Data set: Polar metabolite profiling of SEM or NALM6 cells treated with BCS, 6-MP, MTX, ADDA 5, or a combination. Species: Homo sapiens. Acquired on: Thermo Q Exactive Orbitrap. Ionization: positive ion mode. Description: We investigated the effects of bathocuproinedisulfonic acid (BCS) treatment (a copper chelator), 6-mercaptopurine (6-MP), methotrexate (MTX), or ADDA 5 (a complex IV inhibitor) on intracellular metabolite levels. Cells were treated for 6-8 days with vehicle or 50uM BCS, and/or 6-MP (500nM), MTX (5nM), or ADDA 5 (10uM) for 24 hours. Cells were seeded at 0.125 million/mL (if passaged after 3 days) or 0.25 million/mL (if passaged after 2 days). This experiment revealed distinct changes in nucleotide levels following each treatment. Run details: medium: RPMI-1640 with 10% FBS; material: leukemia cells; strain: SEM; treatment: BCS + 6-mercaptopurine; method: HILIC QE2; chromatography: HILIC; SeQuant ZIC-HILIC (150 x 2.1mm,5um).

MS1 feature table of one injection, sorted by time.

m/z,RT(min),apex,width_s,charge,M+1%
208.156,1.22,1.7e5,71,-,-
160.108,1.22,1.6e5,23,-,-
125.107,1.22,1.5e5,59,-,-
112.070,1.22,1.5e5,41,-,-
250.130,1.22,1.4e5,30,-,-
237.109,1.22,1.4e5,14,-,-
152.093,1.22,1.3e5,35,-,-
151.087,1.22,1.3e5,36,-,-
108.044,1.24,1.3e5,29,-,-
197.123,1.27,1.8e5,68,-,-
162.085,1.27,1.8e5,17,-,-
191.112,1.27,1.7e5,35,-,-
99.079,1.35,1.7e6,14,-,-
86.079,1.35,1.4e6,11,-,-
87.055,1.35,1.3e6,18,-,-
85.073,1.35,2.3e5,15,-,-
126.074,1.35,1.4e5,39,-,-
94.053,1.35,1.4e5,27,-,-
97.063,1.37,5.8e5,12,-,-
99.068,1.37,5.5e5,12,-,-
98.075,1.37,3.7e5,6,-,-
124.124,1.37,3.7e5,18,-,-
124.098,1.37,3.0e5,24,-,-
80.049,1.37,2.4e5,20,-,-
71.060,1.37,2.2e5,30,-,-
109.063,1.37,1.9e5,33,-,-
93.021,1.37,1.6e5,15,-,-
101.107,1.37,1.4e5,21,-,-
129.121,1.37,1.4e5,9,-,-
107.060,1.42,1.6e6,11,-,-
84.044,1.42,4.9e5,12,-,-
105.045,1.42,3.2e5,15,-,-
261.145,1.42,1.7e5,41,-,-
99.079,1.45,1.7e6,15,-,-
72.068,1.45,9.1e5,21,-,-
84.064,1.45,3.4e5,29,-,-
95.024,1.45,1.8e5,53,-,-
178.159,1.47,1.3e5,30,-,-
186.087,1.50,1.8e5,15,-,-
215.104,1.50,1.7e5,50,-,-
207.088,1.50,1.6e5,24,-,-
196.156,1.50,1.4e5,30,-,-
133.064,1.50,1.4e5,92,-,-
274.141,1.50,1.3e5,24,-,-
100.082,1.52,1.4e5,33,-,-
115.050,1.55,1.6e6,6,-,-
101.035,1.55,1.5e6,6,-,-
178.123,1.55,1.0e6,31,-,-
296.131,1.55,6.9e5,21,-,-
253.104,1.55,5.2e5,20,-,-
99.068,1.55,5.2e5,8,-,-
182.190,1.55,2.6e5,17,-,-
205.108,1.55,2.1e5,9,-,-
461.358,1.55,2.1e5,14,-,-
252.109,1.55,1.3e5,11,-,-
162.103,1.55,1.3e5,39,-,-
214.090,1.57,1.5e5,17,-,-
98.048,1.60,1.3e6,21,-,-
124.102,1.60,1.7e5,15,-,-
180.096,1.62,5.5e5,115,-,-
176.106,1.62,2.5e5,19,-,-
163.112,1.62,1.3e5,9,-,-
86.079,1.65,1.5e6,6,-,-
119.082,1.65,1.3e6,6,-,-
87.055,1.65,1.2e6,6,-,-
90.055,1.65,3.6e5,12,-,-
103.050,1.65,1.7e5,26,-,-
104.090,1.65,1.6e5,33,-,-
100.087,1.67,1.1e6,6,-,-
194.140,1.67,8.3e5,10,-,-
235.130,1.67,2.7e5,28,-,-
249.146,1.67,2.6e5,6,-,-
224.151,1.67,1.9e5,29,-,-
112.039,1.67,1.5e5,5,-,-
126.087,1.70,2.4e5,69,-,-
107.060,1.75,1.5e6,7,-,-
887.563,1.75,1.4e6,6,1,57
885.366,1.75,1.4e6,4,1,51
918.371,1.75,1.4e6,4,1,59
812.544,1.75,1.1e6,6,1,54
663.453,1.75,1.1e6,7,1,42
838.558,1.75,1.1e6,6,1,61
902.574,1.75,9.3e5,6,1,57
836.543,1.75,9.1e5,7,1,62
840.572,1.75,8.8e5,7,-,-
99.092,1.75,8.6e5,6,-,-
788.544,1.75,8.3e5,7,-,-
901.343,1.75,8.2e5,4,-,-
814.559,1.75,6.0e5,7,-,-
680.478,1.75,5.9e5,12,1,39
762.528,1.75,5.7e5,7,1,60
577.519,1.75,5.4e5,4,-,-
605.550,1.75,5.2e5,4,-,-
385.273,1.75,3.5e5,18,-,-
842.585,1.75,2.6e5,6,-,-
882.602,1.75,2.4e5,6,-,-
239.139,1.75,2.3e5,10,-,-
129.121,1.75,1.8e5,12,-,-
339.289,1.75,1.7e5,7,-,-
112.063,1.75,1.3e5,15,-,-
